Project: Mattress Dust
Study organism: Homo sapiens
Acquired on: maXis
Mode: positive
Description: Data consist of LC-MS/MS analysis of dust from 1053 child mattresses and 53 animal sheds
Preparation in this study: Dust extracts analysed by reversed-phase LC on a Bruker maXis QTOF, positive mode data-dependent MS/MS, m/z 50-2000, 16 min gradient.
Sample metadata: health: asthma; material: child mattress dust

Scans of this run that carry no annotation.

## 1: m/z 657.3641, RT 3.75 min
(657.3633, 100)

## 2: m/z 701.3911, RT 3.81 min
(701.3918, 100)

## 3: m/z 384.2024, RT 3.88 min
(133.0836, 14),
(178.1187, 14),
(205.1346, 16),
(381.6970, 17),
(384.2021, 100)

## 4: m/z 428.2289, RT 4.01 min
(202.1009, 7),
(425.7195, 6),
(426.7215, 7),
(428.2274, 100)

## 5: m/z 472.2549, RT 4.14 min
(133.0828, 8),
(177.1073, 4),
(233.0678, 4),
(469.2450, 10),
(469.7404, 6),
(472.2545, 100)

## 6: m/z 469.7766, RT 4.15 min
(133.0846, 99),
(177.1116, 83),
(262.1252, 100),
(277.0920, 61),
(447.2378, 58),
(447.7390, 59)

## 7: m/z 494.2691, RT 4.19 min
(133.0870, 2),
(144.0736, 2),
(166.0912, 3),
(177.1113, 3),
(491.2589, 4),
(491.7647, 4),
(492.2576, 3),
(492.7615, 3),
(494.2694, 100)

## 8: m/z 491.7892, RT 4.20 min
(133.0852, 89),
(144.0756, 56),
(177.1082, 87),
(196.0862, 86),
(469.2447, 100)

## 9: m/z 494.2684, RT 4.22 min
(491.2617, 5),
(494.2684, 100)

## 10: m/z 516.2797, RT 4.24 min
(133.0859, 5),
(144.0760, 4),
(513.2741, 4),
(513.7670, 5),
(514.7653, 3),
(516.2805, 100)

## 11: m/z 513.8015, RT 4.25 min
(133.0868, 63),
(144.0743, 100),
(166.0887, 65),
(177.1102, 66),
(233.0695, 56)

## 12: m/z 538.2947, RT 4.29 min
(133.0841, 3),
(177.1111, 3),
(262.1198, 3),
(535.2880, 4),
(535.7853, 6),
(538.2941, 100)

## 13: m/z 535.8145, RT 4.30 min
(133.0859, 98),
(144.0780, 96),
(177.1096, 100)

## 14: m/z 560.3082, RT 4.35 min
(166.0883, 4),
(221.1347, 4),
(557.3002, 4),
(557.8157, 4),
(560.3068, 100)

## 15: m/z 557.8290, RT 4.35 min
(133.0809, 85),
(144.0766, 100)

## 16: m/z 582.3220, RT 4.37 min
(133.0823, 4),
(144.0745, 10),
(243.1240, 3),
(579.3139, 3),
(582.3222, 100)

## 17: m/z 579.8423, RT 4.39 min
(133.0846, 100),
(144.0764, 100),
(166.0890, 81)

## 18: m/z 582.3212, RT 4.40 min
(133.0858, 6),
(166.0859, 6),
(579.8071, 6),
(582.3216, 100)

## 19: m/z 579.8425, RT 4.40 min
(144.0762, 100),
(188.1028, 57)

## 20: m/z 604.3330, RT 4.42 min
(144.0743, 4),
(177.1140, 3),
(188.1002, 3),
(601.3195, 4),
(601.8301, 4),
(602.3259, 3),
(602.8321, 3),
(604.3319, 100)

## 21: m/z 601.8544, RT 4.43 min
(133.0857, 100),
(144.0735, 46),
(166.0861, 56),
(177.1103, 37),
(188.1042, 39)

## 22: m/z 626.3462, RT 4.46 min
(133.0862, 5),
(144.0754, 5),
(166.0867, 4),
(177.1116, 5),
(623.3371, 4),
(623.8407, 8),
(626.3464, 100)

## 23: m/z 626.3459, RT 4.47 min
(133.0845, 5),
(177.1128, 6),
(623.8596, 7),
(626.3479, 100)

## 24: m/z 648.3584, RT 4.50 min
(133.0868, 8),
(144.0746, 7),
(166.0927, 5),
(177.1101, 5),
(645.3519, 3),
(645.8632, 4),
(648.3590, 100)

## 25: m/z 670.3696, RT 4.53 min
(166.0870, 8),
(670.3685, 100)

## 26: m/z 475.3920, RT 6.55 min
(183.1784, 4),
(236.1673, 10),
(237.1728, 4),
(240.2312, 100),
(241.2351, 27)

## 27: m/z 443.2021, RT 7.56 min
(142.9368, 15),
(193.0672, 4),
(363.2485, 13),
(437.1774, 5),
(443.2029, 100)

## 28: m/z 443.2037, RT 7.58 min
(142.9374, 18),
(363.2448, 6),
(401.1729, 8),
(419.1696, 5),
(443.2038, 100)

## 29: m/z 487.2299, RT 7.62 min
(142.9374, 12),
(365.1439, 19),
(366.1468, 4),
(367.2797, 6),
(383.1527, 24),
(384.1511, 6),
(401.1631, 22),
(402.1721, 7),
(407.2755, 8),
(419.1750, 39),
(420.1843, 15),
(437.1866, 16),
(438.2001, 6),
(485.3543, 5),
(487.2293, 100)

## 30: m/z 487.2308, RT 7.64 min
(142.9375, 12),
(313.2716, 5),
(365.1435, 18),
(366.1483, 3),
(367.2800, 6),
(383.1544, 18),
(384.1567, 5),
(401.1646, 22),
(402.1709, 4),
(407.2753, 5),
(419.1759, 32),
(420.1756, 10),
(437.1882, 15),
(487.2295, 100)

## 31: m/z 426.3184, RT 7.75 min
(307.2611, 2),
(322.3091, 19),
(323.3141, 6),
(383.1496, 2),
(419.1742, 2),
(426.3178, 100)

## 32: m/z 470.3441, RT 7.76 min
(217.1015, 2),
(470.3427, 100)

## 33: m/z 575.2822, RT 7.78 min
(239.0822, 3),
(455.3264, 12),
(456.3409, 4),
(471.3317, 4),
(495.3261, 7),
(573.3946, 5),
(575.2824, 100)

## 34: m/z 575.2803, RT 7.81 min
(142.9375, 2),
(455.3268, 13),
(456.3311, 4),
(495.3234, 6),
(573.3903, 4),
(575.2800, 100)

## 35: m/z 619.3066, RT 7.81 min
(499.3601, 7),
(617.4200, 3),
(619.3065, 100)

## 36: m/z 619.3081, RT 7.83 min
(142.9374, 1),
(239.0914, 1),
(499.3566, 7),
(500.3582, 2),
(539.3492, 3),
(617.4210, 2),
(619.3077, 100)

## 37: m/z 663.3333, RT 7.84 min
(543.3846, 6),
(661.4487, 2),
(663.3333, 100)

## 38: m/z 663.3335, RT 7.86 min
(543.3790, 4),
(544.3744, 2),
(563.3998, 1),
(661.4437, 2),
(663.3344, 100)

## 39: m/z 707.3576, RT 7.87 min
(605.4194, 3),
(606.4242, 3),
(705.4102, 6),
(707.3598, 100)

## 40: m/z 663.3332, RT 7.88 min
(543.3881, 6),
(661.3817, 3),
(661.4474, 4),
(663.3331, 100)

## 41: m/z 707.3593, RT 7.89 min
(587.4169, 3),
(606.4259, 3),
(607.4216, 2),
(705.4046, 4),
(707.3583, 100)

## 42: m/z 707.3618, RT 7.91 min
(587.4134, 3),
(605.4234, 3),
(606.4398, 3),
(707.3608, 100)

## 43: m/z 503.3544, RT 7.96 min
(379.1649, 6),
(433.1882, 5),
(451.2138, 5),
(503.3549, 100)

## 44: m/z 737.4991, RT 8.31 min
(737.4989, 100)

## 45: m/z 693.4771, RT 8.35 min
(693.4756, 100)

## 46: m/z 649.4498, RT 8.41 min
(649.4483, 100)

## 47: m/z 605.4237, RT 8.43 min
(605.4242, 100)

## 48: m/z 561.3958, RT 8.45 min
(561.3950, 100)

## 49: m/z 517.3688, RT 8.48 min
(325.0395, 3),
(517.3686, 100)

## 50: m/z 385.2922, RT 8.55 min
(297.2775, 12),
(298.2791, 3),
(324.3247, 6),
(325.3280, 4),
(385.2917, 100)

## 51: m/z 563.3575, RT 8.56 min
(144.0724, 7),
(333.1890, 7),
(427.2115, 10),
(561.3979, 38),
(563.3580, 100)

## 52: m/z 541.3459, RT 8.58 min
(177.1114, 13),
(427.2101, 7),
(538.8353, 6),
(541.3446, 100)

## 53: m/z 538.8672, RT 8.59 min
(133.0853, 42),
(144.0775, 48),
(166.0883, 50),
(177.1098, 55),
(340.3220, 100)

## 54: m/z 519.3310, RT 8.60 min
(133.0848, 5),
(144.0731, 3),
(177.1098, 4),
(333.1853, 6),
(516.8239, 6),
(517.3691, 13),
(519.3307, 100)

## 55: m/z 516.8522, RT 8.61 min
(133.0870, 63),
(144.0734, 64),
(177.1103, 47),
(333.1862, 100),
(377.2128, 86)

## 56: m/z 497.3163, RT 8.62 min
(133.0844, 7),
(166.0921, 6),
(177.1099, 5),
(289.1642, 4),
(333.1829, 7),
(494.3029, 4),
(494.8080, 7),
(497.3157, 100)

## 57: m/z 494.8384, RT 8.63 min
(133.0842, 100),
(166.0889, 38),
(177.1109, 66),
(377.2166, 41)

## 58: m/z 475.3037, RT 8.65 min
(177.1139, 8),
(217.1037, 3),
(282.2758, 20),
(283.2766, 4),
(311.2935, 5),
(377.2190, 4),
(472.7976, 7),
(473.3410, 15),
(475.3026, 100)

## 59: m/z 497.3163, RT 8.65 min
(494.3102, 5),
(497.3178, 100)

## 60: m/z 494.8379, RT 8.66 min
(282.2786, 100)

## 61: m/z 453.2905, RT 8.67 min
(133.0831, 8),
(144.0748, 8),
(173.0822, 13),
(177.1091, 6),
(369.2949, 7),
(370.2921, 8),
(450.7838, 6),
(453.2906, 100)

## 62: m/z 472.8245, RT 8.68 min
(142.9370, 15),
(144.0768, 4),
(195.0658, 4),
(391.2704, 5),
(471.2318, 100)

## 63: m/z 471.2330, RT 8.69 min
(142.9381, 19),
(471.2320, 100)
